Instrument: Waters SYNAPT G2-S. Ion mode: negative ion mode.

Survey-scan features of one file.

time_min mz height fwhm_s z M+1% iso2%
1.65 157.051 4.4e2 8 - - -
1.68 281.125 4.1e3 5 - - -
1.68 273.062 3.7e3 5 - - -
1.68 582.253 1.9e3 5 - - -
1.68 361.114 1.7e3 5 - - -
1.68 219.051 1.7e3 5 - - -
1.68 213.040 1.4e3 6 - - -
1.68 200.056 1.4e3 10 - - -
1.68 257.079 1.3e3 7 - - -
1.68 275.070 1.1e3 6 - - -
1.68 346.163 9.4e2 16 - - -
1.68 140.035 7.7e2 8 - - -
1.68 242.067 6.9e2 12 - - -
1.68 521.109 5.3e2 10 - - -
1.68 343.071 4.3e2 6 - - -
1.68 196.061 3.7e2 6 - - -
1.70 137.024 4.7e3 5 - - -
1.70 296.100 3.7e3 3 - - -
1.70 415.089 3.3e3 6 - - -
1.70 288.018 3.0e3 3 - - -
1.70 299.077 2.6e3 4 - - -
1.70 262.003 2.5e3 5 - - -
1.70 286.094 1.7e3 7 - - -
1.70 170.082 1.5e3 7 - - -
1.70 353.109 1.5e3 6 - - -
1.70 437.039 1.3e3 10 - - -
1.70 299.040 9.6e2 6 - - -
1.70 268.082 8.1e2 6 - - -
1.70 358.125 7.0e2 5 - - -
1.70 145.014 6.9e2 13 - - -
1.70 387.130 5.4e2 6 - - -
1.72 342.084 6.0e3 5 - - -
1.72 173.045 5.8e3 3 - - -
1.72 293.088 5.1e3 4 - - -
1.72 230.013 4.6e3 3 - - -
1.72 409.045 3.7e3 4 - - -
1.72 419.120 3.3e3 5 1 21 -
1.72 115.039 3.1e3 4 - - -
1.72 491.105 3.0e3 3 - - -
1.72 247.077 2.9e3 6 - - -
1.72 243.135 2.6e3 6 - - -
1.72 248.971 2.5e3 3 - - -
1.72 129.055 2.5e3 4 - - -
1.72 260.024 2.0e3 13 - - -
1.72 283.044 2.0e3 4 - - -
1.72 243.992 1.4e3 5 - - -
1.72 308.081 1.3e3 8 - - -
1.72 332.147 1.2e3 9 - - -
1.72 248.060 1.2e3 4 - - -
1.72 211.061 1.2e3 12 - - -
1.72 101.060 1.0e3 9 - - -
1.72 505.120 9.7e2 9 - - -
1.72 375.091 9.3e2 8 - - -
1.72 312.074 7.6e2 7 - - -
1.72 380.101 7.5e2 6 - - -
1.72 287.034 7.1e2 9 - - -
1.72 287.125 6.6e2 9 - - -
1.72 405.142 6.4e2 6 - - -
1.72 402.102 5.8e2 7 - - -
1.72 359.157 5.8e2 12 - - -
1.73 471.165 5.7e3 5 - - -
1.73 566.260 4.7e3 3 - - -
1.73 303.120 4.6e3 3 - - -
1.73 330.131 4.6e3 3 - - -
1.73 252.088 4.5e3 4 - - -
1.73 245.115 3.4e3 9 - - -
1.73 173.009 3.1e3 5 - - -
1.73 246.008 3.1e3 4 - - -
1.73 352.113 3.0e3 5 - - -
1.73 351.130 2.9e3 5 - - -
1.73 246.098 2.1e3 5 - - -
1.73 287.089 1.9e3 8 - - -
1.73 227.068 1.9e3 5 - - -
1.73 256.083 1.9e3 4 - - -
1.73 257.067 1.8e3 5 - - -
1.73 187.062 1.3e3 8 - - -
1.73 228.087 1.3e3 10 - - -
1.73 491.142 1.2e3 8 - - -
1.73 340.069 1.2e3 15 - - -
1.73 535.130 1.1e3 4 - - -
1.73 445.100 1.0e3 9 - - -
1.73 348.089 9.1e2 15 - - -
1.73 307.104 8.6e2 20 - - -
1.73 166.051 7.8e2 10 - - -
1.73 112.040 7.5e2 6 - - -
1.73 461.135 7.2e2 7 - - -
1.73 276.019 6.9e2 20 - - -
1.75 167.035 6.0e3 5 - - -
1.75 343.067 5.4e3 3 - - -
1.75 183.066 5.1e3 4 - - -
1.75 277.084 4.3e3 4 - - -
1.75 402.045 3.9e3 3 - - -
1.75 425.076 3.7e3 4 - - -
1.75 151.040 3.6e3 4 - - -
1.75 347.146 2.9e3 9 - - -
1.75 341.090 2.9e3 6 - - -
1.75 169.050 2.3e3 5 - - -
1.75 331.103 2.1e3 6 - - -
1.75 103.003 1.9e3 5 - - -
1.75 157.014 1.3e3 6 - - -
